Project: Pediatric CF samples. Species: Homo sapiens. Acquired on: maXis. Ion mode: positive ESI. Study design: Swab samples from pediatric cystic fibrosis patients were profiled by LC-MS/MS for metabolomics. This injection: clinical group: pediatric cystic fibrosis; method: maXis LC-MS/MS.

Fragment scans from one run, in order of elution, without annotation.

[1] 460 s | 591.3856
<mzs>95.0845 161.1349 195.1145 235.1071 235.2421 247.2399 250.2296 334.1915 337.1122 463.2541 547.3668 560.8331 573.3925 583.2520 588.3857 589.3379 589.3919 591.3846</mzs>
<intensities>12 10 11 10 11 10 11 10 11 11 26 11 12 10 11 13 101 1000</intensities>

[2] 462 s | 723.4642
<mzs>89.0599 159.1153 179.1382 184.0735 217.1178 247.1341 291.1876 317.1351 334.9939 355.2788 363.1569 407.3194 544.4341 547.3417 679.4254 719.4852 721.4942 723.4649</mzs>
<intensities>10 11 12 23 11 10 11 13 10 15 11 10 11 10 22 26 115 1000</intensities>

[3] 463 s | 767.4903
<mzs>183.1327 184.0704 261.2545 296.1907 355.2813 425.2543 441.1382 579.9196 655.3658 707.4919 708.5212 709.5073 723.4485 724.4573 763.5254 764.5153 765.5338 767.4880</mzs>
<intensities>52 102 43 44 42 51 44 43 51 82 45 43 58 46 50 57 456 1000</intensities>

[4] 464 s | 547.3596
<mzs>157.0992 233.0735 249.1069 251.0772 261.1060 283.0283 311.2624 337.1055 338.1024 377.2136 455.1435 459.3065 487.3604 503.3148 504.3285 529.3663 545.3643 547.3577</mzs>
<intensities>33 51 28 28 46 24 30 63 43 26 27 36 162 94 28 47 471 1000</intensities>

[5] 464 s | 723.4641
<mzs>173.1345 184.0699 223.1355 247.2049 337.1098 355.2854 356.2875 409.2131 535.2635 596.8683 663.4070 663.4830 664.4694 679.4373 720.4797 721.4674 721.5007 723.4636</mzs>
<intensities>25 25 29 20 22 43 22 36 20 20 21 20 23 28 22 182 189 1000</intensities>

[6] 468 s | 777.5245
<mzs>355.2801 356.2836 389.1706 445.2304 446.2337</mzs>
<intensities>864 181 43 1000 167</intensities>

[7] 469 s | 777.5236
<mzs>355.2803 356.2841 389.1702 445.2301 446.2336 447.2379</mzs>
<intensities>823 205 40 1000 186 42</intensities>

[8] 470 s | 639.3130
<mzs>269.1339 325.1970 326.2002 327.2047 337.1032 338.1061 636.4149</mzs>
<intensities>31 1000 207 38 977 225 62</intensities>

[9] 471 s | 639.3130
<mzs>325.1970 326.1999 327.2017 337.1026 338.1064 636.4131</mzs>
<intensities>1000 165 50 683 197 45</intensities>

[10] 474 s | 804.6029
<mzs>89.0596 113.1312 117.0890 133.0864 134.0885 164.9211 175.0982 177.1126 184.0732 197.2268 221.1380 285.2849 325.1913 329.3034 355.2754 503.3274 788.5771 804.5977</mzs>
<intensities>288 161 178 1000 141 143 138 671 331 170 217 206 150 188 107 305 232 679</intensities>

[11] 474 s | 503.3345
<mzs>160.9621 173.0920 239.1274 242.1606 315.0986 369.1692 389.2616 415.3012 443.3309 458.3564 459.2838 483.3063 485.3463 486.3480 500.3494 501.3422 501.3712 503.3394</mzs>
<intensities>36 32 45 38 49 33 33 32 152 34 36 33 65 51 63 818 1000 517</intensities>

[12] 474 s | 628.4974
<mzs>133.0844 177.1133 311.2567 325.1971 326.1992 337.1035 338.1044</mzs>
<intensities>91 36 39 1000 174 146 56</intensities>

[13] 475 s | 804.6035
<mzs>87.0421 89.0615 117.0917 133.0868 177.1129 184.0719 221.1359 265.1613 325.1913 329.3021 337.1128 355.2771 445.2340 499.1796 501.2520 503.3341 787.5701 804.6068</mzs>
<intensities>228 400 182 571 838 353 175 162 192 190 156 176 164 228 253 201 291 1000</intensities>

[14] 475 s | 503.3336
<mzs>123.1171 149.0611 233.0697 442.7877 443.3410 459.2847 485.3343 500.3673 501.2509 501.3393 501.3750 503.3343</mzs>
<intensities>33 30 36 33 63 43 86 55 46 677 1000 538</intensities>

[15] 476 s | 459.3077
<mzs>121.1034 133.0320 138.0861 149.1317 155.0779 169.0815 215.1415 244.1449 301.1988 337.2250 341.2849 345.2278 363.2534 389.2384 399.3057 441.3292 457.3478 459.3110</mzs>
<intensities>40 66 44 53 38 46 54 35 62 35 48 41 59 39 113 48 1000 133</intensities>

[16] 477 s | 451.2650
<mzs>95.0842 103.0387 109.0630 133.0862 149.0718 153.1266 185.1293 191.1783 199.1550 203.1369 214.1324 218.1252 243.1756 273.1732 325.2089 385.1613 436.3600 451.2650</mzs>
<intensities>59 113 56 73 61 55 60 58 67 61 57 57 58 63 56 73 58 1000</intensities>

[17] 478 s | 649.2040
<mzs>149.0599 163.0804 184.0730 337.1045 338.1057 355.2802 365.1325 527.1677 647.4208 649.2027</mzs>
<intensities>157 38 50 1000 123 48 59 56 78 888</intensities>

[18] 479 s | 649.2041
<mzs>105.0334 149.0602 150.0608 337.1030 338.1064 355.2787 365.1346 527.1662 647.4101 649.2025</mzs>
<intensities>27 201 29 815 79 66 36 36 59 1000</intensities>

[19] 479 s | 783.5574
<mzs>184.0731 355.2803 356.2838 451.2658 452.2718</mzs>
<intensities>155 1000 243 205 48</intensities>

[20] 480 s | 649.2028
<mzs>149.0598 163.0753 337.1030 338.1039 355.2772 365.1335 647.4295 649.1994</mzs>
<intensities>105 65 1000 156 41 101 44 691</intensities>

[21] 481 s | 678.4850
<mzs>184.0733 337.1045 338.1061 355.2807 365.1330 366.1386 678.4823</mzs>
<intensities>49 489 111 59 1000 239 359</intensities>

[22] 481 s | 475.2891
<mzs>97.0311 98.0714 113.0203 123.0080 124.0097 133.0985 141.0161 141.0506 142.0222 159.0269 159.1103 160.0314 169.0111 187.0231 197.0038 197.0882 207.0845 215.0239</mzs>
<intensities>50 48 59 333 86 76 833 52 72 505 87 87 1000 815 161 67 48 157</intensities>

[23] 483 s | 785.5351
<mzs>184.0728 185.0760 311.2544 355.2816 356.2841 445.2310 497.2705 498.2754 499.2784</mzs>
<intensities>389 38 38 118 39 77 1000 269 39</intensities>

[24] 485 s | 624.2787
<mzs>105.0339 125.0002 149.1318 163.0751 164.0767 173.1230 207.0675 291.1172 311.2559 325.1954 337.1025 338.1080 355.2831 411.3562</mzs>
<intensities>230 31 33 1000 83 39 58 36 200 95 534 127 30 42</intensities>

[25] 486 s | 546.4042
<mzs>100.0755 110.1040 119.0877 121.0998 125.0564 125.1012 174.9828 193.1090 221.1898 233.0803 281.1349 317.2053 325.2120 337.1040 338.1109 350.2540 543.3810 546.4036</mzs>
<intensities>18 18 21 20 22 17 19 17 20 45 18 18 17 256 68 21 25 1000</intensities>

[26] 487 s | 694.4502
<mzs>133.0826 184.0729 185.0709 185.1907 227.1257 261.1147 337.1009 355.2791 381.1099 407.1804 415.2241 521.3548 565.2614 682.9542 685.4304 685.9338 691.4410 691.5046</mzs>
<intensities>137 1000 130 114 112 100 245 948 180 190 95 93 117 116 218 131 111 153</intensities>

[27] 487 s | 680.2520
<mzs>337.1020 338.1033 365.1332 366.1367 367.1417 677.4778 678.4803</mzs>
<intensities>479 126 1000 193 37 239 98</intensities>

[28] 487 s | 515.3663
<mzs>101.0604 163.0768 197.0460 200.1205 209.1106 219.0349 232.0956 257.0822 261.1028 267.1624 303.1921 305.2119 309.2551 332.2445 397.2752 399.2881 513.3483 515.3637</mzs>
<intensities>82 82 91 70 86 63 73 112 63 102 64 234 64 91 122 75 149 1000</intensities>

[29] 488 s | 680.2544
<mzs>337.1024 338.1040 365.1339 366.1377 367.1395 677.2285 677.4813 678.4818</mzs>
<intensities>458 81 1000 201 44 38 264 126</intensities>

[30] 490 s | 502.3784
<mzs>124.0838 133.0873 139.0796 203.1436 261.1115 267.1049 295.0755 301.1594 303.1831 332.2612 411.2887 485.3424 486.3466 486.4207 499.3303 499.3734 500.3769 502.3775</mzs>
<intensities>16 45 18 20 16 22 19 17 25 16 20 17 16 16 21 305 166 1000</intensities>

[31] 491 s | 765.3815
<mzs>184.0708 337.1033 338.1101 451.2661 452.2681 762.4984</mzs>
<intensities>31 291 36 1000 276 42</intensities>

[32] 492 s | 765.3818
<mzs>184.0754 337.1047 338.1066 451.2650 452.2681</mzs>
<intensities>44 298 83 1000 193</intensities>

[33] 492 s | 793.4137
<mzs>134.0874 184.0706 267.1768 337.0991 338.1068 365.1353 366.1389 367.1689 369.2943 451.2638 452.2674 453.2610 605.5496 635.3727 775.5299 776.5140 790.4610 791.4478</mzs>
<intensities>42 111 46 85 45 716 109 42 118 1000 173 46 123 107 78 53 61 80</intensities>

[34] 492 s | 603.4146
<mzs>117.0895 133.0839 221.1397 229.2162 261.1116 263.2140 309.1941 325.1920 333.1995 342.1895 365.1334 366.1420 455.1597 595.3909 597.3794 597.8702 601.4224 603.4215</mzs>
<intensities>71 133 89 104 147 67 73 125 100 73 1000 190 89 68 152 188 203 277</intensities>

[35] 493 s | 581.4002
<mzs>89.0604 133.0844 177.1126 197.2240 221.1391 227.1264 239.1463 265.1416 337.1023 345.1341 371.2297 433.1803 478.2179 521.2328 567.4435 572.9075 575.3577 579.3862</mzs>
<intensities>221 562 699 399 443 160 290 169 406 182 420 252 155 193 1000 192 202 208</intensities>

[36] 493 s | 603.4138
<mzs>117.0894 133.0859 177.1116 185.1881 221.1395 257.0745 261.1111 273.2404 337.1031 353.2178 365.1336 366.1354 389.1533 477.2004 595.8959 597.3761 601.3640 601.4348</mzs>
<intensities>177 405 201 120 119 169 116 202 189 148 1000 226 136 113 123 392 151 204</intensities>

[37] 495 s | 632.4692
<mzs>121.0675 133.0872 149.0624 163.0745 203.0534 289.2448 290.2553 333.2769 337.1053 338.1056 411.1612 489.3339 533.3596 577.3872 613.4016 629.3979 630.3887 630.8868</mzs>
<intensities>147 344 180 151 141 319 132 511 287 238 175 218 127 268 164 198 1000 369</intensities>

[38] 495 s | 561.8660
<mzs>123.0421 169.0288 177.1138 221.1123 261.1058 298.1880 306.1464 325.1969 337.0930 357.2623 365.1320 433.1876 477.2098 499.1910 517.3553 553.3478 559.3207 559.3771</mzs>
<intensities>300 338 272 237 512 263 232 921 287 277 256 249 451 282 317 885 303 1000</intensities>

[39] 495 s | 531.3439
<mzs>151.0170 165.0625 186.0929 187.0352 233.0735 233.1217 239.1516 252.8886 303.1901 325.2024 337.1064 341.2276 370.3330 397.2711 398.2716 440.3509 529.3400 529.3746</mzs>
<intensities>480 401 444 412 404 610 433 393 495 480 585 412 448 1000 437 437 700 719</intensities>

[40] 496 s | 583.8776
<mzs>85.1027 133.0854 141.1638 151.0188 177.1124 213.0540 265.1642 267.1639 309.0596 309.1872 325.1933 337.1026 367.1102 371.2269 403.2286 433.1799 505.2855 567.4488</mzs>
<intensities>223 706 300 294 470 223 279 231 275 218 314 1000 251 325 235 331 284 464</intensities>

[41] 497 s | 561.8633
<mzs>133.0852 177.1076 261.1047 301.1011 323.0841 325.1966 326.1900 333.1877 337.1027 343.1543 383.3310 389.1573 389.3104 455.1704 477.2034 489.3389 553.3423 559.3784</mzs>
<intensities>1000 616 970 347 501 693 349 316 520 361 635 597 665 361 328 349 635 991</intensities>

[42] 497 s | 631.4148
<mzs>163.1107 175.0898 333.2728 334.2854 337.1003 338.1048 411.1410 411.3594 419.2177 447.2563 455.1660 533.3661 534.3733 543.2090 613.4119 629.3820 629.4680 631.4203</mzs>
<intensities>160 166 336 154 237 226 179 164 173 220 201 277 208 170 205 174 168 1000</intensities>

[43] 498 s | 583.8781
<mzs>89.0574 125.0007 133.0863 177.1105 267.1667 273.2415 299.1491 301.1035 327.1950 333.1879 337.1021 349.1712 371.2251 389.1567 415.2477 521.2410 572.8878 575.3719</mzs>
<intensities>227 310 1000 447 260 223 227 243 234 229 422 264 265 224 214 239 262 619</intensities>

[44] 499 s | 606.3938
<mzs>89.0605 117.0927 133.0799 175.1321 221.1367 233.1723 273.1862 337.1051 365.1319 366.1309 411.3618 527.2991 597.3720 597.8762 603.3836 603.4317 604.3589 604.4550</mzs>
<intensities>313 321 301 575 314 440 331 708 699 389 869 303 500 397 353 1000 437 373</intensities>

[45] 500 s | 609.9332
<mzs>89.0573 115.0722 175.1329 233.1719 283.1697 292.2215 337.1111 339.1132 365.1376 389.2603 393.3518 395.3589 411.3603 413.3648 431.3874 445.3192 447.2906 608.3638</mzs>
<intensities>174 160 214 188 130 146 189 206 262 162 135 189 301 178 126 133 305 1000</intensities>

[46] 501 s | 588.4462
<mzs>411.3601 412.3639 429.3730</mzs>
<intensities>1000 128 31</intensities>

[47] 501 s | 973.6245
<mzs>118.0923 124.0875 229.2271 243.1158 277.1365 299.1925 378.2985 411.3584 416.2269 503.3094 521.3230 615.4112 746.3467 942.4608 952.6573 953.6528 971.5380 973.6176</mzs>
<intensities>42 48 44 47 46 50 60 95 55 62 55 42 46 42 99 54 48 1000</intensities>

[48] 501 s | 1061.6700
<mzs>185.1847 247.1169 445.1673 493.2542 521.7776 571.3177 605.9196 613.4032 642.8191 683.4313 733.3674 741.3005 882.4440 1040.6791 1040.7202 1042.7351 1058.9354 1061.6719</mzs>
<intensities>56 58 47 48 54 57 77 62 54 52 51 49 48 49 65 51 56 1000</intensities>

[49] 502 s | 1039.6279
<mzs>135.1161 179.1051 195.1012 221.1407 429.3689 446.9907 496.2580 508.0516 542.6749 574.3303 649.1417 681.4437 681.9288 692.7941 697.8153 1035.6278 1036.6323 1039.6298</mzs>
<intensities>64 54 51 53 56 49 66 53 63 69 62 49 51 66 56 56 60 1000</intensities>

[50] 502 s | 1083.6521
<mzs>177.1181 227.1249 311.1490 358.2444 429.3815 491.3307 493.3300 499.3953 586.8471 644.3141 732.3300 751.0695 771.3731 820.6037 869.0607 1015.7426 1081.7073 1083.6548</mzs>
<intensities>43 41 41 43 48 75 46 43 46 40 43 44 45 40 39 41 39 1000</intensities>

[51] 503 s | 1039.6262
<mzs>155.1124 163.1090 197.0879 233.1737 317.2505 411.3629 429.2844 492.2373 498.3133 519.3191 539.5151 547.3263 670.5463 709.4494 711.0034 937.5762 995.2670 1039.6252</mzs>
<intensities>55 36 38 37 37 51 38 45 36 42 49 55 41 38 46 41 35 1000</intensities>

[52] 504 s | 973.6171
<mzs>142.1675 179.1015 212.1609 343.0735 377.2800 411.1367 413.9661 499.3733 508.8553 510.2744 577.3899 641.3159 747.8284 952.6385 953.6294 954.6494 971.5768 973.6155</mzs>
<intensities>44 41 48 39 41 51 43 89 40 39 55 40 48 255 136 39 42 1000</intensities>

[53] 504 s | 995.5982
<mzs>178.0964 203.1479 233.0666 237.1333 263.1886 293.2011 365.1287 396.3640 399.2715 477.5213 521.7841 593.4771 635.3448 977.7169 987.4761 991.5959 993.6730 995.5998</mzs>
<intensities>42 44 42 71 44 73 47 40 42 42 40 44 67 52 43 53 49 1000</intensities>

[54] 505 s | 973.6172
<mzs>229.2107 366.1388 371.2098 453.2285 459.2874 497.2787 498.2867 598.3403 615.4095 625.6391 677.1132 757.5819 908.5555 951.6360 952.6396 953.6566 954.6277 973.6192</mzs>
<intensities>56 34 54 57 29 52 64 36 29 31 28 29 41 53 55 72 32 1000</intensities>

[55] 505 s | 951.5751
<mzs>123.0425 164.9228 286.1299 306.8457 337.1083 351.1707 397.4526 461.3213 499.3737 545.2739 580.2868 605.3406 615.4243 633.2938 948.5436 949.5559 949.6002 951.5745</mzs>
<intensities>50 50 52 52 49 45 47 68 63 61 48 59 48 48 46 59 72 1000</intensities>

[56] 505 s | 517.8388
<mzs>117.0880 133.0869 133.1077 141.1653 164.0623 195.0838 197.0643 307.2255 357.2630 363.1009 445.3161 451.1895 451.3818 455.1832 500.2091 507.3532 515.2756 515.3649</mzs>
<intensities>61 134 65 61 73 59 68 91 59 60 68 64 67 71 58 76 271 1000</intensities>

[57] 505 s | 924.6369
<mzs>229.2147 907.6073 908.6105 909.6149 922.0073 923.0109</mzs>
<intensities>32 240 116 37 1000 305</intensities>

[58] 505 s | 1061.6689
<mzs>181.1061 183.1309 199.1379 230.2188 293.2038 503.3028 522.3390 531.6512 594.1645 615.4203 673.5267 769.4409 1040.6915 1041.6978 1042.7029 1057.6957 1059.7035 1061.6777</mzs>
<intensities>71 59 68 60 64 98 60 62 62 68 62 69 188 137 98 65 120 1000</intensities>

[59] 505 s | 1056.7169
<mzs>177.1106 229.2156 261.1350 283.2583 336.6910 482.5912 580.9506 591.3469 665.3724 705.3499 705.4413 731.5670 992.5776 1037.9347 1039.6823 1040.6982 1041.6940 1053.5575</mzs>
<intensities>104 77 63 69 104 79 75 70 63 74 73 68 68 82 1000 366 108 65</intensities>

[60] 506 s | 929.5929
<mzs>98.0405 165.1251 337.1019 400.2025 411.1341 467.9134 483.3828 493.5869 507.3660 510.3859 599.2053 615.3471 645.1129 907.6168 908.6243 927.4555 927.5853 929.5948</mzs>
<intensities>34 34 127 48 33 39 42 32 31 33 37 32 30 33 100 44 76 1000</intensities>
